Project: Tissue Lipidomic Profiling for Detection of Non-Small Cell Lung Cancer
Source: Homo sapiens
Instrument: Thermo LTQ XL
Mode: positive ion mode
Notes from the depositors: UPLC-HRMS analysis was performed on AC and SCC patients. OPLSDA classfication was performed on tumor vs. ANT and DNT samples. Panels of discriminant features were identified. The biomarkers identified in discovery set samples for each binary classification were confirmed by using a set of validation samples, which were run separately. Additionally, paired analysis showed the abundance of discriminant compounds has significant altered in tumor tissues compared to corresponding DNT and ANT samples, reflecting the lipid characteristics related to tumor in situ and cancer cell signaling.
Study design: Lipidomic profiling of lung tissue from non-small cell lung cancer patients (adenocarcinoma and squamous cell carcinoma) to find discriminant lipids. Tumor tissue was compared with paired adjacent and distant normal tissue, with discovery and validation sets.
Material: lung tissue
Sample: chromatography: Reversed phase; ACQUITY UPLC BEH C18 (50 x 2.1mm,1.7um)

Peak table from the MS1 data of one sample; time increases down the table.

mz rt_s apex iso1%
762.019 609 1.3e6 -
868.606 610 3.5e6 69
190.647 610 2.7e6 -
762.035 610 1.4e6 -
826.673 610 8.0e5 -
270.315 610 5.7e5 -
757.585 612 3.2e6 -
763.167 612 1.5e6 -
190.898 612 1.4e6 -
801.561 612 1.1e6 -
631.563 612 1.1e6 -
762.657 614 5.0e6 -
763.182 614 1.8e6 -
826.629 615 3.8e6 -
613.556 615 2.1e6 64
563.540 615 1.1e6 -
184.069 615 8.6e5 -
763.021 615 6.9e5 -
730.570 616 9.2e6 -
827.633 619 1.7e6 -
817.678 619 1.6e6 -
189.906 619 6.0e5 -
789.543 620 3.8e6 -
226.120 621 1.1e6 -
767.577 622 5.1e6 -
820.584 622 1.5e6 -
203.165 622 6.9e5 -
197.151 623 3.6e6 -
811.566 623 1.2e6 -
781.624 623 9.2e5 -
197.402 624 1.7e6 -
568.558 624 1.1e6 -
789.019 624 8.9e5 -
125.000 625 4.1e6 -
618.582 625 2.4e6 -
787.998 625 1.4e6 64
592.566 627 4.5e6 -
185.057 627 2.6e6 -
574.555 627 2.6e6 46
159.042 627 2.4e6 -
830.592 627 1.4e6 -
918.687 627 1.0e6 -
648.627 627 8.0e5 -
788.676 628 5.0e6 33
810.681 628 2.4e6 -
630.618 628 1.1e6 -
763.176 628 7.1e5 -
815.677 629 2.5e6 -
736.611 629 2.4e6 -
812.298 629 7.5e5 -
480.308 629 5.8e5 -
202.914 630 1.2e6 -
882.603 630 1.1e6 -
846.671 631 2.8e6 -
792.667 631 1.2e6 -
766.650 631 8.5e5 -
328.321 632 7.2e5 -
970.718 634 4.2e6 62
655.565 634 2.3e6 40
593.570 634 2.0e6 -
784.664 634 1.5e6 -
905.593 634 1.1e6 -
716.524 634 1.1e6 -
604.602 634 8.0e5 -
908.619 634 6.9e5 -
788.498 635 1.4e6 -
793.561 635 1.3e6 -
261.242 635 6.7e5 -
741.561 635 5.6e5 -
619.585 636 1.2e6 -
136.021 636 8.0e5 -
600.572 637 1.6e6 60
892.670 637 1.4e6 -
296.258 637 9.3e5 -
818.641 637 8.8e5 -
818.605 637 7.4e5 -
116.144 637 5.2e5 -
731.577 638 3.6e6 -
622.613 638 1.3e6 -
809.653 638 1.1e6 -
717.529 638 6.5e5 -
803.662 639 1.3e6 -
836.652 639 1.2e6 -
774.542 639 1.1e6 -
882.604 639 9.0e5 -
890.662 641 7.3e6 61
102.092 641 4.3e6 -
892.605 642 1.9e6 -
846.633 642 1.2e6 54
818.677 642 8.8e5 -
692.522 642 8.4e5 -
810.636 643 4.5e6 -
627.534 643 3.9e6 -
644.561 643 2.5e6 -
806.649 643 1.2e6 -
274.092 643 7.0e5 -
619.528 643 5.9e5 -
644.597 644 7.1e6 45
653.550 644 8.0e5 -
821.624 644 7.9e5 -
626.587 645 4.0e6 40
817.641 645 3.6e6 -
767.541 645 1.1e6 -
780.631 645 9.9e5 -
388.394 645 8.2e5 -
769.593 646 3.9e6 -
749.619 646 1.0e6 -
866.586 646 7.6e5 -
657.234 646 6.5e5 -
692.557 646 6.3e5 -
705.589 648 1.6e6 -
800.555 648 1.2e6 -
700.527 648 8.8e5 -
829.680 648 8.7e5 -
800.645 649 2.0e6 -
812.544 649 1.6e6 61
749.530 649 1.1e6 -
645.565 649 1.0e6 -
648.556 649 7.6e5 -
183.640 649 5.5e5 -
807.635 650 1.1e6 -
752.633 650 5.7e5 -
539.522 650 5.7e5 -
837.621 651 2.6e6 -
893.609 651 1.2e6 64
887.564 651 9.5e5 56
898.667 651 9.0e5 -
889.577 651 7.7e5 -
831.596 651 5.6e5 -
834.653 652 2.3e6 -
172.133 652 6.6e5 -
651.611 652 5.1e5 -
826.570 654 2.0e6 -
733.622 654 6.8e5 -
863.672 654 6.8e5 -
261.242 654 5.5e5 -
670.576 655 1.0e6 -
743.542 655 7.7e5 -
789.221 655 7.5e5 -
839.566 655 7.2e5 -
123.055 655 6.1e5 -
833.649 656 4.4e6 -
774.634 656 2.3e6 41
623.620 656 1.9e6 49
587.548 656 1.8e6 -
905.593 656 9.0e5 -
741.526 656 8.6e5 -
706.595 656 7.1e5 -
682.486 656 6.0e5 -
788.004 656 5.8e5 -
837.684 657 9.2e6 54
690.542 657 2.1e6 -
774.541 657 1.3e6 -
907.609 657 1.2e6 -
186.044 657 8.9e5 -
769.623 657 5.6e5 -
827.666 658 9.1e5 -
579.534 658 8.9e5 -
650.608 658 8.4e5 -
550.555 658 6.9e5 -
118.065 658 6.8e5 -
321.315 658 5.5e5 -
103.112 659 4.5e6 -
862.668 659 1.2e6 -
761.618 659 1.2e6 -
878.660 659 8.7e5 -
146.980 659 5.6e5 -
739.545 659 5.4e5 -
256.263 661 9.9e5 -
422.303 661 7.0e5 -
588.553 661 6.6e5 -
860.612 661 6.1e5 -
338.352 661 5.3e5 -
917.682 662 2.3e6 52
666.580 662 1.2e6 -
631.564 662 9.7e5 -
822.599 663 7.9e6 -
874.667 663 7.6e6 64
102.092 663 4.9e6 -
852.644 663 2.7e6 57
704.581 663 9.5e5 -
677.530 663 8.0e5 -
816.673 663 6.0e5 -
792.591 664 1.4e6 -
835.603 664 1.4e6 -
836.544 664 8.7e5 -
338.331 664 5.5e5 -
781.624 664 5.3e5 -
538.519 665 1.6e6 -
576.571 665 8.3e5 -
632.569 665 6.5e5 -
823.603 667 4.8e6 -
916.678 667 3.4e6 -
848.689 667 5.7e5 -
756.634 668 6.2e6 48
842.653 668 4.0e6 -
742.573 668 1.9e6 -
480.308 668 7.7e5 -
738.625 669 2.5e6 -
747.121 669 6.9e5 -
